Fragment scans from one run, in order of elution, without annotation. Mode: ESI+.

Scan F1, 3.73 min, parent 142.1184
m/z 100.111 100, 101.120 22, 103.043 22, 98.103 19, 116.050 19, 98.977 17, 103.020 17, 131.054 17, 119.057 16, 131.077 14, 98.930 12, 130.041 12, 118.053 12, 108.141 11.

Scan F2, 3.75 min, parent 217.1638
m/z 145.076 100, 146.080 15, 132.958 15, 159.091 4, 160.099 4, 98.975 4, 119.060 3, 131.951 3, 188.134 3, 150.969 3, 114.948 3, 142.954 2, 147.083 2, 133.075 2, 144.935 2, 133.957 2, 169.132 1, 181.104 1, 149.966 1, 173.987 1, 60.064 1, 75.942 1, 146.108 1, 201.040 1, 76.893 1, 174.091 1, 199.152 1, 91.058 1.

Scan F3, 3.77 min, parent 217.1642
m/z 145.076 100, 132.958 13, 146.081 10, 142.953 4, 160.102 4, 159.094 3, 98.971 3, 119.060 3, 114.947 3, 131.064 2, 157.076 2, 132.071 2, 131.953 2, 191.978 2, 111.933 2, 144.947 2, 168.983 2, 143.958 1, 172.093 1, 134.960 1, 64.051 1, 110.106 1, 137.140 1, 158.933 1, 112.089 1, 124.083 1, 133.962 1, 81.058 1.

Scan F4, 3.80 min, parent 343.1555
m/z 325.156 100, 243.115 49, 119.059 36, 165.092 29, 245.093 29, 123.082 27, 203.082 25, 146.084 23, 326.161 22, 244.117 19, 191.081 16, 207.102 14, 167.070 13, 246.100 13, 109.062 13, 118.051 13, 282.132 12, 125.063 11, 301.152 11, 284.145 10, 299.178 10, 121.100 10, 111.081 10, 119.087 9, 307.148 9, 192.085 9, 148.086 8, 283.137 8.

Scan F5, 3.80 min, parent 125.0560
m/z 118.051 100, 104.048 20, 91.039 17, 119.056 14, 92.042 7, 105.040 7, 117.042 5, 58.070 5, 66.087 5, 92.010 4, 122.124 4, 120.063 4, 54.916 4, 78.886 4, 61.922 4.

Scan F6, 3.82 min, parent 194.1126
m/z 149.119 100, 134.096 90, 148.112 79, 150.124 17, 135.101 14, 179.096 10, 120.083 5, 150.088 5, 105.067 4, 192.102 4, 146.059 4, 132.080 4, 133.088 4, 130.077 4, 142.953 3, 106.064 3, 134.056 3, 122.099 3, 123.081 3, 151.131 3, 119.101 2, 74.061 2, 182.211 2, 118.917 2, 136.101 2, 117.068 2, 118.066 2, 93.054 2.

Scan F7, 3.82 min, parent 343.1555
m/z 325.156 100, 119.059 79, 194.118 78, 243.114 78, 203.081 67, 224.130 63, 175.087 54, 245.090 53, 165.091 51, 146.086 42, 137.094 41, 148.118 34, 263.173 32, 151.075 30, 324.183 30, 45.938 30, 133.067 30, 152.155 30, 206.996 30, 155.078 29, 201.136 29, 147.088 29, 118.049 28, 133.105 28, 242.080 28, 137.066 27, 180.139 27, 213.144 27.

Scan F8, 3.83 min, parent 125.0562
m/z 118.052 100, 104.046 21, 91.041 20, 107.085 19, 106.068 18, 91.055 13, 119.059 13, 117.048 13, 104.063 12, 93.118 10, 95.082 7.

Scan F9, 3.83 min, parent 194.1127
m/z 148.112 100, 149.119 84, 134.096 72, 135.100 10, 150.125 8, 179.092 5, 122.095 5, 120.077 4, 119.071 4, 150.094 3, 118.065 3, 121.088 3, 132.081 3, 133.088 3, 98.976 3, 117.071 3, 192.104 3, 134.058 3, 107.073 2, 106.062 2, 178.106 2, 107.087 2, 149.083 2, 105.067 2, 146.059 2, 164.072 2, 111.998 2, 104.045 1.

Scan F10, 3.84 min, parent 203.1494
m/z 132.068 100, 145.075 33, 131.060 26, 133.071 14, 119.059 11, 146.081 9, 102.898 2, 161.108 2, 134.081 2, 104.047 2, 159.091 2, 92.048 2, 173.112 2, 185.112 2, 147.091 1, 134.062 1, 183.130 1, 100.982 1, 110.070 1, 144.089 1, 143.100 1, 79.991 1, 140.170 1, 145.032 1, 119.929 1, 169.079 1, 109.032 1, 170.104 1.

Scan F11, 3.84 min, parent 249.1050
m/z 131.060 100, 247.095 19, 104.047 9, 148.970 9, 119.055 8, 203.939 8, 165.927 8, 188.122 8, 114.950 7, 205.961 7, 132.066 7, 140.958 7, 192.966 7, 105.061 6, 175.114 6, 190.968 6, 77.107 6, 167.921 6, 114.054 6, 188.060 6, 110.068 6, 178.930 6, 133.102 5, 220.094 5, 175.075 5, 168.931 5, 185.119 5, 199.135 5.

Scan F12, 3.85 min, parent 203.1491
m/z 132.068 100, 145.074 26, 131.060 16, 133.071 11, 146.080 10, 119.059 7, 109.062 4, 104.047 3, 127.079 3, 169.078 3, 201.161 3, 83.961 2, 143.060 2, 147.082 2, 102.972 2, 97.062 2, 128.968 2, 47.956 2, 131.969 2, 144.065 2, 47.899 2, 160.103 2, 163.968 2, 109.080 2, 121.968 2, 93.071 2, 102.028 2, 128.095 2.

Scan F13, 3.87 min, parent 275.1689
m/z 243.150 100, 215.155 38, 132.068 29, 244.154 13, 145.076 10, 131.060 7, 216.157 5, 133.073 4, 146.083 4, 201.137 2, 159.091 2, 173.106 2, 172.100 1, 187.123 1, 171.094 1, 245.156 1, 257.167 1.

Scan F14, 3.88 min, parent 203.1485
m/z 132.068 100, 145.077 70, 173.104 29, 146.080 27, 122.069 23, 100.019 21, 119.061 21, 51.962 20, 145.012 20, 197.059 19, 57.945 18, 168.036 18, 98.970 17, 159.031 17, 103.051 17, 128.030 17, 131.982 17, 177.130 16, 127.073 16, 166.992 16, 170.078 16, 100.954 15, 169.083 15, 96.094 15, 136.949 15, 156.175 15, 187.097 15, 120.977 15.

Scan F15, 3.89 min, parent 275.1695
m/z 243.151 100, 215.155 39, 132.068 35, 145.076 15, 244.153 13, 131.060 9, 216.158 6, 146.081 4, 133.074 4, 159.092 2, 201.137 2, 245.158 1, 173.107 1, 158.082 1, 171.092 1, 257.168 1, 187.124 1, 225.139 1.

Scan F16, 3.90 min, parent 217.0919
m/z 171.093 100, 132.958 31, 142.954 24, 150.968 23, 143.059 20, 144.070 18, 129.044 17, 114.947 12, 131.061 11, 157.079 11, 146.077 11, 172.095 11, 116.927 10, 155.975 9, 199.086 9, 117.057 9, 209.053 8, 171.030 7, 180.078 7, 173.962 7, 122.977 7, 152.970 7, 169.080 7, 46.980 7, 156.064 7, 126.169 6, 191.040 6, 132.062 6.

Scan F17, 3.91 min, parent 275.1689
m/z 243.150 100, 215.155 44, 132.068 41, 244.153 22, 145.076 17, 131.059 11, 216.157 10, 173.105 4, 133.072 4, 146.080 4, 159.091 3, 201.138 3, 245.155 2, 158.084 2, 187.122 2, 172.098 2, 257.167 2, 119.061 1, 147.087 1, 132.956 1, 171.091 1.

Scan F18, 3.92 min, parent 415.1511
m/z 245.070 100, 227.059 75, 209.049 62, 194.117 36, 246.074 23, 257.073 22, 263.078 20, 121.097 19, 228.067 19, 191.039 16, 272.940 15, 132.140 15, 401.234 14, 174.066 14, 185.048 13, 151.119 13, 175.038 13, 106.027 13, 317.185 12, 133.081 12, 328.061 12, 413.199 12, 262.071 12, 278.096 12, 309.085 12, 160.879 11, 170.000 11, 177.064 11.

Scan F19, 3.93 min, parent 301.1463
m/z 225.103 100, 165.090 84, 283.144 71, 284.148 30, 273.164 27, 119.062 26, 223.124 23, 226.109 22, 242.138 19, 241.135 18, 183.092 16, 184.095 15, 198.118 14, 224.129 13, 123.079 13, 285.156 12, 166.096 12, 105.866 11, 196.022 11, 102.070 11, 248.179 11, 199.134 10, 111.045 10, 174.053 10, 171.155 10, 118.042 9, 98.976 9, 97.062 9.

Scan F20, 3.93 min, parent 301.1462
m/z 165.090 100, 225.104 97, 283.146 78, 241.134 59, 226.110 33, 199.125 22, 184.091 21, 183.091 18, 223.124 18, 197.108 17, 301.149 14, 265.132 14, 284.145 13, 123.079 13, 200.127 12, 166.100 11, 232.097 10, 171.089 10, 227.034 10, 119.064 9, 182.081 9, 283.185 9, 259.111 9, 109.061 8, 131.059 8, 167.126 8, 160.136 8, 110.070 8.

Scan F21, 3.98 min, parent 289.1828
m/z 271.181 100, 243.186 26, 132.067 21, 272.184 20, 145.076 17, 287.211 13, 247.100 10, 146.083 8, 244.189 7, 131.060 7, 133.072 4, 273.185 3, 119.057 3, 159.091 3, 147.084 2, 137.094 2, 248.100 2, 172.096 2, 173.103 2, 254.175 2, 157.071 2, 216.158 2, 249.099 1, 146.915 1, 171.089 1, 139.114 1, 187.121 1, 269.163 1.

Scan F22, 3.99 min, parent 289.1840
m/z 271.182 100, 243.186 51, 132.068 32, 145.076 28, 272.184 19, 287.213 13, 131.060 8, 244.191 7, 146.082 7, 247.097 6, 133.074 6, 159.091 4, 273.188 4, 173.108 3, 119.059 3, 245.192 3, 269.166 3, 187.124 2, 201.140 2, 185.105 2, 158.080 2, 171.090 2, 135.081 2, 215.156 2, 157.074 2, 160.095 2, 172.099 2, 203.937 2.

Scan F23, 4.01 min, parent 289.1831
m/z 271.181 100, 243.185 38, 287.212 38, 132.069 27, 145.076 22, 272.184 21, 247.099 20, 146.082 9, 119.057 8, 133.075 8, 244.188 8, 229.172 8, 187.118 7, 171.103 6, 137.097 6, 159.095 6, 270.168 5, 131.063 5, 173.120 4, 167.109 4, 172.101 4, 273.187 4, 167.915 4, 269.164 4, 230.173 3, 158.085 3, 215.157 3, 184.164 3.

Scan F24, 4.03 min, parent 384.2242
m/z 309.204 100, 192.915 43, 95.921 38, 247.084 38, 370.211 38, 107.080 37, 287.128 37, 268.012 35, 176.993 35, 176.118 34, 204.093 34, 316.969 34, 382.447 34, 147.083 32, 217.136 32, 230.106 32, 253.147 32, 98.018 32, 161.073 32, 263.122 32, 284.949 32, 286.149 32, 139.972 31, 171.979 31, 176.860 31, 184.108 31, 216.147 31, 219.107 31.

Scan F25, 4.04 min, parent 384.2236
m/z 171.036 100, 309.211 76, 368.198 62, 235.114 61, 283.789 56, 171.121 55, 142.984 54, 325.147 54, 281.993 53, 327.104 52, 351.041 52, 172.950 50, 330.107 50, 367.195 50, 181.136 49, 231.067 49, 147.091 48, 171.084 48, 189.106 48, 343.205 48, 86.057 47, 183.028 47, 294.173 47, 219.148 46, 275.110 46, 182.079 44, 200.057 44, 177.091 43.

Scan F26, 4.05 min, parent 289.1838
m/z 271.180 100, 247.099 69, 287.214 48, 132.066 47, 168.923 37, 243.183 30, 211.067 26, 248.098 25, 143.055 24, 146.083 22, 145.077 20, 184.169 18, 272.183 16, 200.074 15, 229.095 15, 235.104 14, 209.038 14, 151.031 13, 160.904 13, 235.038 13, 119.062 13, 79.998 13, 135.055 13, 146.041 13, 174.066 12, 217.169 12, 230.155 12, 166.156 12.

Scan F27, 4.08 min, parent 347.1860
m/z 119.060 100, 345.195 23, 120.064 20, 198.031 20, 330.188 19, 121.097 18, 179.814 18, 329.185 18, 273.166 17, 97.062 16, 111.085 15, 133.047 15, 327.153 15, 234.081 14, 132.087 14, 299.193 14, 175.124 14, 193.132 14, 63.049 13, 227.031 13, 231.067 13, 105.069 13, 139.019 13, 234.106 13, 174.000 13, 254.881 13, 72.924 13, 140.175 13.

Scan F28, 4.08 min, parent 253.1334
m/z 132.957 100, 114.946 48, 148.969 25, 142.953 24, 158.940 24, 186.937 21, 134.097 18, 167.919 18, 241.184 17, 149.961 16, 164.050 16, 130.965 16, 173.963 16, 253.135 16, 123.004 15, 186.998 15, 133.969 14, 153.091 14, 202.899 14, 168.928 14, 209.979 14, 123.079 14, 167.095 14, 115.964 14, 139.004 14, 201.077 14, 211.081 14, 150.906 13.

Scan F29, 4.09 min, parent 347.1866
m/z 119.058 100, 198.033 30, 157.073 29, 273.166 27, 158.080 26, 329.184 24, 345.197 17, 263.092 16, 148.042 15, 173.074 13, 113.059 13, 118.921 13, 223.135 13, 274.172 13, 185.096 12, 207.027 12, 267.114 12, 207.904 12, 133.081 12, 161.025 12, 95.868 12, 156.030 12, 177.038 12, 212.111 12, 284.882 12, 110.070 11, 169.101 11, 203.098 11.

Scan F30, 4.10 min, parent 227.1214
m/z 123.081 100, 149.100 35, 105.067 34, 121.102 29, 169.076 28, 182.081 24, 163.114 19, 135.081 19, 211.084 17, 145.099 17, 168.073 16, 187.976 13, 95.083 13, 192.110 13, 140.856 13, 183.088 13, 196.060 13, 119.084 12, 185.051 12, 109.064 12, 111.050 12, 170.043 12, 121.058 11, 167.067 11, 97.062 11, 137.098 11, 140.062 11, 141.982 11.

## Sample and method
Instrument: impact
Study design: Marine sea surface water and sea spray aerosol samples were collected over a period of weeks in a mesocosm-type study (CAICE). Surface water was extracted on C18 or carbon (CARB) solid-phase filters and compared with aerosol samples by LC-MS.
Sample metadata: material: sea spray aerosol; method: injection 10 uL; extract: aerosol headspace collection
Data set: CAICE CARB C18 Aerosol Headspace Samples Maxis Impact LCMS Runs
